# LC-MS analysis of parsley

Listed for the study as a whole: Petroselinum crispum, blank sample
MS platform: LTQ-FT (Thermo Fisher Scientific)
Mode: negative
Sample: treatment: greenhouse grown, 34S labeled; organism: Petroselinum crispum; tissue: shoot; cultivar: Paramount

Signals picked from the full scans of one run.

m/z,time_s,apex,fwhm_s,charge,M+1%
783.366,2843,2.8e4,48,1,45
533.094,2845,4.9e4,15,1,27
899.414,2845,4.4e4,10,1,48
835.361,2845,3.5e4,12,1,40
1055.363,2845,3.4e4,15,1,35
627.230,2845,2.7e4,17,1,29
971.435,2845,1.7e4,10,-,-
983.435,2845,1.7e4,15,-,-
911.414,2847,9.9e4,10,1,42
489.104,2847,5.4e4,15,1,20
801.413,2847,3.3e4,13,1,36
811.194,2847,2.9e4,17,-,-
641.209,2847,2.9e4,17,1,32
781.184,2847,2.6e4,17,1,39
791.278,2847,2.3e4,17,1,35
877.408,2847,2.0e4,15,1,44
605.136,2850,2.8e4,13,-,-
869.236,2850,2.0e4,13,1,44
1141.364,2852,9.3e4,13,1,51
1049.244,2852,8.4e4,15,1,50
581.604,2852,3.4e4,13,-,-
526.215,2852,3.2e4,13,-,-
519.209,2852,2.8e4,15,1,23
613.915,2852,2.6e4,11,-,-
475.125,2852,2.6e4,17,-,-
480.458,2852,2.5e4,11,-,-
736.692,2852,2.2e4,24,-,-
690.650,2852,2.1e4,17,-,-
552.523,2852,2.0e4,22,-,-
1317.301,2852,1.7e4,15,1,50
1123.353,2854,3.0e4,13,1,38
650.027,2854,2.9e4,15,-,-
593.282,2854,2.8e4,31,-,-
649.160,2854,2.5e4,17,-,-
749.066,2854,1.9e4,15,-,-
1271.297,2854,1.7e4,13,2,105
974.217,2856,6.6e4,11,2,77
699.345,2856,5.9e4,15,1,30
1107.358,2856,4.4e4,15,1,56
931.216,2856,2.7e4,13,2,57
1125.274,2856,2.5e4,15,1,48
413.219,2856,2.4e4,28,1,33
1256.291,2856,2.2e4,13,2,120
1381.221,2856,1.8e4,17,-,-
1067.328,2858,3.5e4,15,1,55
526.201,2858,2.5e4,17,-,-
581.588,2858,2.4e4,11,-,-
650.007,2858,2.1e4,9,-,-
823.231,2858,2.1e4,13,-,-
552.508,2858,1.7e4,41,-,-
1003.462,2861,4.3e4,33,-,-
599.257,2861,3.6e4,13,1,27
661.252,2861,3.6e4,20,1,40
1001.447,2861,2.5e4,30,1,49
791.241,2863,2.8e4,11,1,43
781.351,2863,2.2e4,27,1,46
1345.297,2863,2.1e4,11,1,63
327.035,2863,2.0e4,28,-,-
487.146,2865,9.2e4,18,1,30
591.266,2865,8.9e4,15,1,28
477.105,2865,6.4e4,18,1,17
623.256,2865,3.4e4,13,1,30
1099.222,2865,2.9e4,15,1,44
677.267,2865,2.2e4,24,1,39
569.355,2867,3.4e4,16,-,-
487.183,2867,2.6e4,13,1,19
441.177,2867,2.1e4,15,-,-
821.251,2869,4.9e4,13,1,45
1041.311,2869,3.8e4,13,1,43
531.173,2869,3.8e4,18,-,-
531.282,2869,3.2e4,13,1,32
575.272,2869,3.0e4,20,1,33
995.305,2871,2.8e4,11,1,42
898.363,2874,8.8e4,11,1,41
929.425,2874,7.9e4,28,1,48
373.141,2874,2.5e4,13,-,-
881.178,2874,2.3e4,11,1,31
1004.465,2874,2.1e4,31,-,-
551.272,2876,2.6e4,15,1,28
531.135,2876,1.7e4,13,-,-
909.210,2878,2.4e4,13,1,40
661.271,2878,2.4e4,24,1,36
1025.257,2878,2.0e4,13,1,46
756.172,2878,1.7e4,13,2,71
415.161,2880,4.7e4,15,1,18
995.247,2880,3.9e4,17,1,56
853.372,2880,3.6e4,20,1,46
671.256,2880,3.0e4,15,1,32
417.177,2880,2.9e4,22,-,-
549.183,2880,2.8e4,15,1,23
785.346,2880,2.1e4,17,1,41
371.172,2883,9.6e4,17,1,20
591.306,2883,7.3e4,12,1,26
903.257,2883,3.4e4,15,1,49
831.329,2883,2.9e4,15,1,37
979.310,2883,1.9e4,17,1,42
1109.390,2883,1.8e4,10,1,77
491.214,2884,1.0e5,13,1,26
445.208,2884,5.4e4,13,1,23
899.320,2884,4.4e4,10,1,47
669.241,2884,4.2e4,15,1,30
927.409,2884,3.5e4,20,1,50
861.377,2884,2.0e4,18,1,34
887.320,2884,1.9e4,10,1,39
427.162,2884,1.7e4,18,1,26
721.126,2886,1.0e5,11,1,34
559.168,2886,7.4e4,13,1,23
679.152,2886,5.8e4,13,1,32
635.163,2886,3.7e4,11,-,-
883.383,2886,3.5e4,11,1,41
473.167,2886,2.1e4,18,1,33
1190.271,2889,5.8e4,9,2,103
1095.358,2889,4.7e4,12,1,74
519.209,2889,4.4e4,14,1,27
681.371,2889,4.4e4,14,1,34
865.697,2889,4.0e4,9,-,-
1173.333,2889,2.9e4,12,1,54
1329.300,2889,2.8e4,9,1,74
931.216,2889,2.8e4,17,1,52
1209.314,2889,2.3e4,9,1,44
687.251,2889,1.9e4,14,-,-
608.171,2891,1.0e5,12,1,16
1067.328,2891,6.2e4,14,1,52
1122.304,2891,4.8e4,12,1,40
545.131,2891,4.4e4,14,1,34
1123.353,2891,3.1e4,12,1,51
650.024,2891,3.0e4,7,-,-
581.603,2891,2.9e4,26,-,-
1105.022,2891,2.5e4,17,-,-
526.214,2891,2.4e4,46,-,-
736.692,2891,2.4e4,26,-,-
613.914,2891,2.3e4,26,-,-
552.526,2891,1.8e4,15,-,-
1063.296,2891,1.8e4,14,1,61
581.619,2894,4.6e4,10,-,-
650.038,2894,4.3e4,12,-,-
526.224,2894,4.2e4,12,-,-
1093.342,2894,3.9e4,15,1,70
606.141,2894,3.8e4,24,-,-
480.469,2894,3.2e4,15,-,-
465.198,2894,1.7e4,12,-,-
442.014,2896,2.6e4,31,-,-
736.677,2899,3.5e4,35,-,-
526.208,2899,3.3e4,31,-,-
480.455,2899,2.3e4,22,-,-
719.184,2899,2.1e4,23,-,-
581.590,2901,5.5e4,30,-,-
526.203,2901,5.2e4,17,-,-
613.902,2901,4.3e4,15,-,-
480.446,2901,3.8e4,17,-,-
552.512,2901,3.4e4,22,-,-
850.005,2901,2.5e4,30,-,-
442.009,2901,2.3e4,44,-,-
409.271,2901,1.9e4,24,-,-
502.285,2901,1.8e4,28,-,-
920.835,2901,1.8e4,22,-,-
789.291,2901,1.8e4,30,-,-
1004.545,2901,1.7e4,19,-,-
581.580,2903,4.8e4,49,-,-
1381.225,2903,3.4e4,26,-,-
269.046,2903,3.0e4,46,-,-
409.260,2903,2.2e4,25,-,-
690.645,2903,2.1e4,22,-,-
259.865,2903,1.9e4,14,-,-
1299.130,2903,1.8e4,14,1,51
789.271,2906,2.2e4,37,-,-
1227.733,2906,1.9e4,37,-,-
605.137,2908,8.2e4,28,-,-
650.011,2908,4.8e4,25,-,-
1255.304,2908,4.6e4,30,1,55
526.196,2908,3.9e4,63,-,-
690.635,2908,3.7e4,32,-,-
613.891,2908,3.1e4,14,-,-
1104.995,2908,3.0e4,19,-,-
1302.238,2908,2.5e4,33,-,-
552.517,2908,2.0e4,20,-,-
409.264,2908,1.8e4,58,-,-
1299.961,2911,9.4e4,37,-,-
736.653,2911,3.4e4,42,-,-
849.981,2911,2.1e4,34,-,-
974.682,2913,3.2e4,31,-,-
1123.306,2913,2.9e4,18,-,-
581.571,2917,5.2e4,39,-,-
649.990,2917,4.6e4,39,-,-
526.187,2917,4.6e4,39,-,-
613.881,2917,3.7e4,42,-,-
480.434,2917,3.3e4,39,-,-
690.613,2917,3.2e4,37,-,-
552.494,2917,3.0e4,47,-,-
441.999,2917,2.2e4,20,-,-
427.161,2917,1.9e4,11,-,-
473.167,2917,1.7e4,16,-,-
1122.304,2919,6.9e4,21,-,-
567.339,2921,2.4e4,20,-,-
649.971,2921,2.1e4,16,-,-
785.345,2924,6.0e4,14,1,41
649.160,2924,4.1e4,47,-,-
1093.343,2924,3.6e4,18,1,51
649.109,2924,2.7e4,23,-,-
649.102,2924,2.3e4,44,-,-
635.333,2924,2.1e4,14,-,-
974.165,2924,1.9e4,16,1,43
605.137,2926,7.1e4,23,1,30
650.002,2926,4.3e4,28,-,-
613.251,2926,2.5e4,14,-,-
442.004,2926,2.0e4,37,-,-
523.183,2929,3.6e4,16,-,-
129.831,2929,2.0e4,12,-,-
1179.344,2931,9.8e4,14,1,60
526.179,2931,3.9e4,32,-,-
777.225,2931,3.1e4,16,1,47
480.426,2931,2.6e4,35,-,-
649.171,2931,1.7e4,23,-,-
695.350,2933,6.1e4,14,1,32
533.095,2933,4.3e4,14,-,-
1141.364,2933,4.1e4,12,1,58
1183.246,2933,3.2e4,12,1,81
929.425,2933,2.1e4,21,1,39
1019.341,2933,1.7e4,33,1,91
491.214,2935,9.6e4,17,1,24
1330.238,2935,3.6e4,12,-,-
675.194,2935,2.9e4,12,-,-
1209.355,2935,2.7e4,16,1,62
1213.257,2935,2.7e4,10,-,-
489.105,2935,2.4e4,14,-,-
809.217,2935,2.0e4,20,-,-
1171.375,2938,1.7e4,12,1,80
1399.342,2940,2.5e4,12,1,63
1111.259,2940,2.1e4,18,1,45
507.209,2940,2.0e4,12,-,-
1141.270,2943,5.1e4,14,1,60
635.147,2943,4.8e4,49,1,29
526.209,2943,3.7e4,26,-,-
831.329,2943,3.7e4,12,1,35
480.452,2943,2.6e4,23,-,-
850.019,2943,1.8e4,47,-,-
371.172,2945,6.8e4,21,1,19
581.595,2945,4.1e4,28,-,-
650.017,2945,3.9e4,12,-,-
613.906,2945,3.0e4,14,-,-
415.161,2945,2.8e4,18,-,-
690.643,2945,2.7e4,20,-,-
736.684,2945,2.7e4,16,-,-
552.516,2945,2.2e4,29,-,-
1305.469,2947,2.7e4,21,1,82
417.177,2947,2.7e4,18,-,-
480.446,2947,2.6e4,44,-,-
679.133,2949,7.1e4,25,-,-
489.198,2949,4.3e4,19,-,-
1123.353,2949,3.4e4,16,-,-
443.193,2949,3.1e4,21,-,-
695.147,2949,1.9e4,14,-,-
1135.353,2952,5.8e4,16,1,44
679.357,2952,4.4e4,14,1,23
551.199,2952,3.4e4,28,1,36
1185.354,2952,2.1e4,14,1,53
545.188,2954,4.9e4,12,1,23
505.193,2954,3.0e4,12,-,-
499.182,2954,2.5e4,14,-,-
693.334,2954,2.2e4,16,1,45
629.209,2954,1.8e4,16,-,-
679.172,2956,3.6e4,45,-,-
679.117,2956,2.9e4,38,-,-
1179.343,2956,2.7e4,14,1,62
299.057,2961,5.3e4,33,-,-
679.109,2961,1.9e4,30,-,-
526.194,2963,3.4e4,10,-,-
480.460,2966,2.6e4,28,-,-
443.193,2966,2.3e4,17,-,-
613.923,2966,2.2e4,31,-,-
633.183,2966,2.2e4,17,1,51
565.157,2967,5.8e4,17,1,30
493.229,2967,5.1e4,17,-,-
581.606,2967,4.2e4,17,-,-
650.034,2967,2.8e4,22,-,-
1245.318,2967,2.5e4,12,1,48
1243.267,2967,2.0e4,19,1,39
850.034,2967,1.9e4,17,-,-
679.134,2969,7.2e4,37,-,-
1127.383,2969,5.9e4,12,1,34
447.224,2969,4.0e4,12,1,15
871.325,2969,2.7e4,17,1,56
736.700,2969,2.6e4,15,-,-
567.339,2969,2.2e4,23,-,-
1364.325,2969,2.2e4,45,1,29
989.222,2971,7.6e4,22,2,67
875.356,2971,4.9e4,15,1,37
1329.803,2971,4.8e4,20,1,51
581.627,2971,3.0e4,9,-,-
650.049,2971,2.8e4,10,-,-
179.072,2971,2.7e4,17,-,-
1124.355,2971,2.3e4,12,-,-
1105.057,2971,2.2e4,15,-,-
613.936,2971,1.9e4,15,-,-
629.172,2971,1.8e4,12,-,-
1361.819,2971,1.7e4,26,-,-
427.125,2974,7.8e4,17,-,-
873.341,2974,4.7e4,13,1,35
1125.367,2974,4.1e4,15,1,57
650.027,2974,3.8e4,19,-,-
1107.240,2974,2.9e4,11,-,-
445.208,2974,2.9e4,19,-,-
179.071,2974,2.7e4,17,-,-
1327.433,2974,2.7e4,15,1,74
1381.250,2974,2.5e4,54,-,-
442.023,2974,1.9e4,24,-,-
1107.218,2974,1.8e4,17,-,-
691.188,2974,1.7e4,11,-,-
526.217,2976,4.2e4,22,-,-
919.346,2976,2.7e4,13,-,-
480.452,2976,2.5e4,13,-,-
769.199,2976,1.9e4,13,-,-
575.141,2978,4.7e4,20,1,26
1171.374,2978,3.2e4,16,1,61
613.915,2978,3.0e4,26,-,-
947.450,2978,2.4e4,11,1,52
593.152,2980,9.1e4,18,1,24
637.169,2980,7.7e4,9,-,-
575.199,2980,4.6e4,16,1,27
565.324,2980,3.9e4,16,1,26
647.236,2980,2.0e4,20,-,-
1199.479,2980,1.9e4,13,1,63
723.384,2982,5.1e4,15,1,27
821.215,2982,3.0e4,11,1,39
519.318,2982,2.6e4,16,-,-
531.209,2982,2.3e4,21,-,-
581.152,2982,2.2e4,13,-,-
577.215,2984,5.5e4,16,1,22
931.253,2984,2.9e4,13,1,47
1387.805,2984,2.8e4,7,2,98
526.186,2984,2.3e4,16,-,-
649.990,2984,2.2e4,9,-,-
1243.301,2984,2.0e4,16,1,61
1032.222,2987,6.2e4,17,2,101
1372.300,2987,3.5e4,9,2,152
1047.228,2987,2.7e4,9,2,78
533.225,2987,2.4e4,21,1,33
690.628,2987,2.1e4,25,-,-
637.178,2989,7.4e4,15,-,-
675.268,2989,4.8e4,17,1,35
1400.297,2989,4.3e4,15,2,174
1415.803,2989,3.7e4,12,1,59
591.173,2989,3.2e4,11,1,31
765.356,2989,2.1e4,16,-,-
1357.298,2989,2.0e4,15,2,203
1075.224,2991,8.4e4,15,2,105
1017.218,2991,6.2e4,28,2,107
731.094,2991,4.4e4,23,1,39
613.893,2991,2.3e4,40,-,-
552.511,2991,1.9e4,51,-,-
1428.293,2994,1.0e5,14,2,147
1443.297,2994,5.3e4,15,2,117
661.272,2994,2.6e4,19,1,24
552.520,2994,2.2e4,47,-,-
757.123,2994,2.1e4,19,-,-
1471.795,2997,9.7e4,13,1,39
1385.795,2997,5.1e4,17,1,45
735.158,2997,4.9e4,19,-,-
1343.294,2997,2.7e4,10,-,-
729.098,2997,2.7e4,23,1,36
833.120,2997,2.3e4,19,1,29
735.110,2997,2.3e4,32,1,52
147.032,2997,2.3e4,19,-,-
565.215,2999,6.3e4,19,1,26
521.225,2999,3.7e4,17,-,-
1247.298,2999,2.8e4,14,1,34
421.209,3002,6.1e4,16,1,21
581.597,3002,3.7e4,19,-,-
1193.360,3002,3.5e4,14,1,60
1097.410,3002,2.4e4,26,1,76
690.638,3002,2.4e4,34,-,-
480.449,3002,2.3e4,36,-,-
1067.245,3002,2.1e4,14,2,133
692.143,3002,2.0e4,11,-,-
1157.361,3002,1.8e4,11,-,-
413.219,3004,6.5e4,16,1,18
993.290,3004,4.8e4,20,1,43
607.204,3004,4.7e4,16,1,37
1107.358,3004,3.5e4,16,1,48
699.169,3004,2.9e4,13,2,73
1399.344,3004,2.9e4,14,1,83
526.185,3004,2.1e4,17,-,-
1024.242,3004,2.0e4,14,2,86
933.268,3004,1.8e4,13,1,61
1071.360,3004,1.8e4,16,1,59
545.131,3006,2.6e4,19,1,27
492.217,3006,2.5e4,23,-,-
487.183,3006,1.8e4,14,-,-
1343.354,3006,1.7e4,16,1,84
974.218,3008,4.5e4,7,2,115
1342.290,3008,3.0e4,9,2,147
905.440,3008,2.8e4,13,1,35
1313.344,3008,2.7e4,11,1,71
453.105,3008,2.3e4,19,1,28
1343.796,3008,1.9e4,21,-,-
777.225,3010,4.1e4,15,1,39
767.411,3010,3.2e4,13,1,32
526.197,3010,2.7e4,21,-,-
552.504,3010,1.7e4,42,-,-
689.173,3012,5.1e4,19,1,41
